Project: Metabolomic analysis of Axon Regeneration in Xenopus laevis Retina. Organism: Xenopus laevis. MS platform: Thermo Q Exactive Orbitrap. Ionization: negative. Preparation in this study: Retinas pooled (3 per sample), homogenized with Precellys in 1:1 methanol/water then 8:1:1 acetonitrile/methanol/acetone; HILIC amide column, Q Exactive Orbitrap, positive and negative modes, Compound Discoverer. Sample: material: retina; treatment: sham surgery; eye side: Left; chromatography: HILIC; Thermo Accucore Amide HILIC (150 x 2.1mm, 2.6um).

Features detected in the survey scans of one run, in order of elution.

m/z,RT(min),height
93.0067,11.72,7.3e3
189.8574,11.72,7.2e3
180.8990,11.72,6.2e3
210.9313,11.72,6.2e3
107.9927,11.72,6.0e3
256.9196,11.72,5.9e3
104.9527,11.72,5.6e3
134.8639,11.75,2.6e4
190.9280,11.75,1.4e4
189.8575,11.79,2.0e4
193.8151,11.82,9.3e3
201.8017,11.84,1.8e4
132.8669,11.86,8.7e4
180.9725,11.86,2.9e4
172.8673,11.86,1.8e4
127.0003,11.86,1.5e4
135.9700,11.86,5.7e3
242.9436,11.86,5.0e3
158.8460,11.88,6.3e4
102.9557,11.88,4.5e4
190.9280,11.88,4.1e4
170.8702,11.88,3.7e4
189.8576,11.88,3.3e4
204.9438,11.88,2.7e4
174.9555,11.88,2.5e4
119.0340,11.88,2.5e4
94.9894,11.88,2.4e4
92.9268,11.88,2.1e4
180.8991,11.88,2.0e4
107.9927,11.88,2.0e4
188.9713,11.88,1.5e4
184.8860,11.88,1.4e4
94.9239,11.88,1.3e4
158.9903,11.88,1.1e4
137.0082,11.88,7.1e3
140.9852,11.88,6.3e3
182.8961,11.88,5.8e3
244.9855,11.88,5.1e3
248.8872,11.88,5.0e3
84.9499,11.95,7.2e4
235.0836,11.95,6.0e4
187.8604,11.95,5.6e4
218.0933,11.95,4.7e4
190.9279,11.95,4.7e4
134.8651,11.95,4.5e4
170.8702,11.95,4.5e4
82.9707,11.95,3.8e4
189.8575,11.95,3.7e4
166.8324,11.95,3.7e4
204.9438,11.95,3.6e4
136.8621,11.95,3.3e4
174.9555,11.95,3.0e4
172.8672,11.95,2.9e4
128.9586,11.95,2.6e4
127.0003,11.95,2.1e4
201.8016,11.95,2.0e4
188.9712,11.95,1.8e4
194.9148,11.95,1.3e4
186.8830,11.95,1.1e4
136.8610,11.95,1.1e4
218.9595,11.95,1.0e4
258.9161,11.95,9.8e3
164.9266,11.95,9.2e3
126.8800,11.95,8.4e3
242.9436,11.95,8.3e3
170.9436,11.95,8.2e3
194.9883,11.95,7.7e3
248.8872,11.95,7.1e3
221.8522,11.95,6.4e3
272.9320,11.95,6.2e3
113.9879,11.95,5.9e3
191.8546,11.95,5.9e3
203.9468,11.95,5.8e3
196.9119,11.95,5.0e3
136.9089,11.95,5.0e3
134.8639,11.96,6.9e4
257.8194,11.96,1.8e4
255.8223,11.96,1.6e4
93.0067,11.96,1.4e4
248.9605,11.96,1.3e4
286.0812,11.96,8.5e3
148.0065,11.96,7.1e3
381.1606,11.96,6.9e3
186.1031,11.96,6.4e3
188.8970,11.96,6.4e3
214.1346,11.96,5.6e3
80.9736,11.98,7.8e4
134.8639,12.05,8.3e4
84.9500,12.05,7.8e4
235.0836,12.05,7.7e4
218.0933,12.05,7.1e4
187.8605,12.05,7.0e4
158.8459,12.05,6.7e4
134.8651,12.05,5.1e4
189.8576,12.05,4.4e4
190.9280,12.05,4.1e4
136.8621,12.05,3.7e4
170.8702,12.05,3.5e4
166.8325,12.05,3.3e4
128.9586,12.05,2.6e4
92.0058,12.05,2.6e4
255.8222,12.05,2.0e4
257.8194,12.05,2.0e4
286.0813,12.05,1.6e4
136.8610,12.05,1.5e4
248.9606,12.05,1.5e4
193.8151,12.05,1.3e4
155.8733,12.05,1.2e4
381.1605,12.05,1.2e4
186.1031,12.05,1.0e4
148.0065,12.05,1.0e4
200.1189,12.05,9.8e3
214.1347,12.05,9.7e3
221.8523,12.05,9.2e3
146.9378,12.05,9.1e3
167.9310,12.05,8.9e3
188.8970,12.05,8.9e3
219.8551,12.05,8.1e3
140.9118,12.05,8.1e3
198.8080,12.05,7.9e3
182.8961,12.05,7.4e3
119.9459,12.05,6.9e3
259.8164,12.05,6.4e3
189.9311,12.05,6.3e3
190.8941,12.05,6.2e3
166.9149,12.05,6.0e3
128.8771,12.05,6.0e3
150.9407,12.05,5.4e3
168.9120,12.05,5.1e3
212.9789,12.07,5.8e3
187.8605,12.10,5.9e4
158.8460,12.10,5.3e4
172.8672,12.10,2.3e4
165.8358,12.10,6.4e3
132.8669,12.17,5.3e4
189.8576,12.17,1.4e4
119.0339,12.17,1.1e4
190.9280,12.19,1.6e4
132.8669,12.26,3.6e4
80.9736,12.28,7.3e4
84.9499,12.28,4.6e4
92.0058,12.28,2.4e4
190.9279,12.28,2.3e4
119.0339,12.28,1.9e4
158.8459,12.28,1.6e4
102.9557,12.28,1.4e4
128.9586,12.28,1.3e4
158.9902,12.28,1.0e4
184.8858,12.28,9.7e3
93.0067,12.28,9.6e3
189.8575,12.35,2.2e4
136.8620,12.35,1.9e4
193.8150,12.35,6.7e3
92.0058,12.36,3.5e4
170.8702,12.36,3.1e4
204.9438,12.36,2.5e4
128.9586,12.36,2.0e4
180.8991,12.36,1.7e4
119.0339,12.36,1.7e4
174.9555,12.36,1.5e4
107.9927,12.36,1.3e4
94.9893,12.36,1.2e4
127.0002,12.36,1.1e4
258.9162,12.36,6.8e3
92.9268,12.36,6.0e3
89.0232,12.36,5.1e3
134.8639,12.40,6.7e4
158.8460,12.40,4.3e4
257.8193,12.40,1.4e4
193.8152,12.40,1.3e4
219.8551,12.40,9.7e3
221.8522,12.40,9.0e3
200.1189,12.40,8.6e3
214.1347,12.40,7.5e3
155.8733,12.40,7.4e3
259.8165,12.40,5.5e3
208.0644,12.42,8.7e4
187.8605,12.42,6.0e4
84.9500,12.42,5.6e4
235.0836,12.42,5.0e4
218.0933,12.42,4.3e4
190.9280,12.42,3.2e4
136.8622,12.42,3.0e4
166.8325,12.42,2.2e4
172.8672,12.42,2.1e4
180.9725,12.42,1.8e4
127.0003,12.42,1.3e4
286.0813,12.42,1.1e4
93.0067,12.42,1.0e4
381.1605,12.42,9.2e3
248.9606,12.42,9.0e3
186.1031,12.42,7.6e3
182.8961,12.42,5.6e3
104.9527,12.42,5.6e3
146.9378,12.42,5.6e3
194.9882,12.42,5.5e3
158.9903,12.43,9.6e3
91.0008,12.43,8.0e3
187.8605,12.52,6.9e4
158.8460,12.52,5.4e4
235.0836,12.52,5.4e4
134.8651,12.52,5.2e4
218.0933,12.52,4.7e4
189.8576,12.52,4.5e4
136.8622,12.52,4.1e4
190.9280,12.52,3.9e4
170.8702,12.52,3.6e4
180.9725,12.52,2.7e4
204.9438,12.52,2.6e4
128.9586,12.52,2.3e4
172.8673,12.52,2.2e4
180.8991,12.52,2.2e4
127.0003,12.52,1.9e4
207.8364,12.52,1.6e4
174.9555,12.52,1.5e4
257.8194,12.52,1.5e4
248.9606,12.52,1.3e4
136.8610,12.52,1.3e4
194.9149,12.52,9.5e3
155.8733,12.52,9.3e3
186.8830,12.52,9.1e3
188.9713,12.52,8.5e3
214.1347,12.52,8.1e3
191.8547,12.52,7.2e3
126.8800,12.52,7.0e3
138.8592,12.52,6.5e3
218.9596,12.52,6.5e3
189.9311,12.52,6.3e3
316.9481,12.52,5.7e3
248.8872,12.52,5.1e3
170.9436,12.52,5.1e3
105.0182,12.54,6.4e4
92.0058,12.54,2.0e4
82.9707,12.54,1.9e4
91.0010,12.54,7.8e3
194.9882,12.54,6.0e3
262.9764,12.54,5.7e3
134.8639,12.61,7.8e4
134.8651,12.61,5.1e4
201.8016,12.61,3.8e4
136.8621,12.61,3.7e4
158.8460,12.61,3.7e4
180.9725,12.61,2.1e4
205.8393,12.61,2.0e4
166.8325,12.61,1.8e4
193.8150,12.61,1.8e4
127.0003,12.61,1.7e4
219.8551,12.61,1.6e4
221.8522,12.61,1.6e4
128.9586,12.61,1.6e4
119.0339,12.61,1.1e4
248.9606,12.61,1.1e4
257.0530,12.61,9.7e3
148.0065,12.61,8.5e3
119.9459,12.61,5.2e3
123.9010,12.61,4.8e3
160.8429,12.64,2.4e4
155.8733,12.64,7.1e3
259.8164,12.64,6.7e3
186.1032,12.68,8.4e3
201.8016,12.77,8.6e4
189.8576,12.77,7.7e4
136.8621,12.77,7.2e4
82.9529,12.77,6.3e4
166.8324,12.77,5.3e4
170.8701,12.77,4.7e4
218.0933,12.77,4.4e4
193.8151,12.77,4.4e4
163.8388,12.77,4.1e4
257.8194,12.77,3.9e4
255.8222,12.77,3.7e4
105.0182,12.77,3.5e4
207.8364,12.77,3.4e4
205.8393,12.77,3.4e4
180.9725,12.77,3.2e4
180.8990,12.77,3.0e4
221.8522,12.77,3.0e4
128.9586,12.77,2.9e4
136.8610,12.77,2.7e4
127.0003,12.77,2.6e4
219.8551,12.77,2.4e4
248.9606,12.77,1.8e4
259.8165,12.77,1.5e4
286.0813,12.77,1.4e4
209.8335,12.77,1.3e4
155.8733,12.77,1.3e4
92.0058,12.77,1.2e4
119.0339,12.77,1.1e4
82.9707,12.77,1.1e4
186.1031,12.77,1.1e4
200.1189,12.77,1.0e4
381.1604,12.77,1.0e4
214.1347,12.77,8.8e3
262.9764,12.77,8.4e3
316.9482,12.77,8.1e3
140.9118,12.77,8.0e3
203.7987,12.77,7.5e3
194.9882,12.77,7.0e3
119.9459,12.77,6.9e3
148.0065,12.77,6.5e3
92.9268,12.77,5.1e3
142.9089,12.77,4.7e3
134.8639,12.87,5.4e4
208.0644,12.89,7.9e4
82.9529,12.89,7.1e4
105.0182,12.89,5.2e4
256.0497,12.89,4.8e4
187.8605,12.89,3.4e4
84.9499,12.89,2.6e4
218.0932,12.89,2.4e4
235.0836,12.89,2.3e4
180.9725,12.89,1.7e4
163.8388,12.89,1.4e4
102.9556,12.89,1.2e4
127.0003,12.89,1.2e4
248.9606,12.89,1.0e4
92.9268,12.89,8.3e3
201.8017,12.91,5.2e4
255.8223,12.91,2.6e4
193.8151,12.91,2.5e4
257.8194,12.91,2.0e4
205.8393,12.91,2.0e4
219.8551,12.91,1.9e4
207.8364,12.91,1.7e4
221.8522,12.91,1.7e4
259.8165,12.91,9.0e3
223.8492,12.91,6.0e3
214.1347,12.91,5.9e3
200.1189,12.91,5.7e3
441.6815,12.91,5.6e3
119.0339,12.92,7.6e3
94.9893,12.92,5.5e3
107.9927,12.92,4.9e3
80.9736,12.94,5.8e4
92.0058,12.94,1.8e4
128.9586,12.94,1.5e4
180.9725,12.94,1.4e4
172.8672,12.94,1.2e4
134.8639,12.96,7.1e4
134.8651,12.96,4.3e4
187.8605,12.96,4.3e4
136.8621,12.96,3.1e4
166.8324,12.96,2.1e4
136.8610,12.96,1.2e4
123.9011,12.96,7.0e3
209.8335,12.96,6.5e3
200.8051,12.96,6.2e3
174.9555,12.96,5.6e3
135.9700,12.96,5.4e3
155.8733,12.96,5.3e3
102.9555,13.06,5.6e3
132.8668,13.08,3.3e4
105.0182,13.08,3.2e4
134.8639,13.10,7.5e4
158.8459,13.10,4.2e4
257.8194,13.10,3.9e4
136.8621,13.10,3.6e4
219.8551,13.10,3.5e4
221.8522,13.10,3.2e4
187.8605,13.10,3.0e4
207.8364,13.10,2.8e4
205.8393,13.10,2.5e4
166.8325,13.10,2.0e4
180.9725,13.10,2.0e4
189.8576,13.10,1.9e4
128.9586,13.10,1.6e4
170.8702,13.10,1.6e4
258.0468,13.10,1.6e4
198.8080,13.10,1.3e4
136.8610,13.10,1.2e4
204.9437,13.10,1.2e4
196.8108,13.10,1.2e4
190.9279,13.10,1.1e4
248.9606,13.10,1.0e4
172.8673,13.10,1.0e4
223.8493,13.10,9.2e3
159.8444,13.10,9.0e3
209.8334,13.10,8.0e3
180.8990,13.10,7.9e3
184.8859,13.10,6.9e3
155.8733,13.10,6.9e3
138.8592,13.10,6.4e3
140.9118,13.10,5.8e3
194.9882,13.10,5.6e3
186.8830,13.10,5.4e3
177.8442,13.10,5.1e3
84.9499,13.13,3.5e4
82.9707,13.13,3.4e4
92.0058,13.13,2.8e4
102.9557,13.13,1.9e4
92.9268,13.13,1.4e4
94.9893,13.13,1.2e4
119.0339,13.13,1.2e4
93.0067,13.13,9.7e3
94.9239,13.13,8.9e3
107.9927,13.13,7.5e3
134.8641,13.17,7.4e4
127.0003,13.17,1.8e4
123.9010,13.17,1.0e4
190.9280,13.17,9.1e3
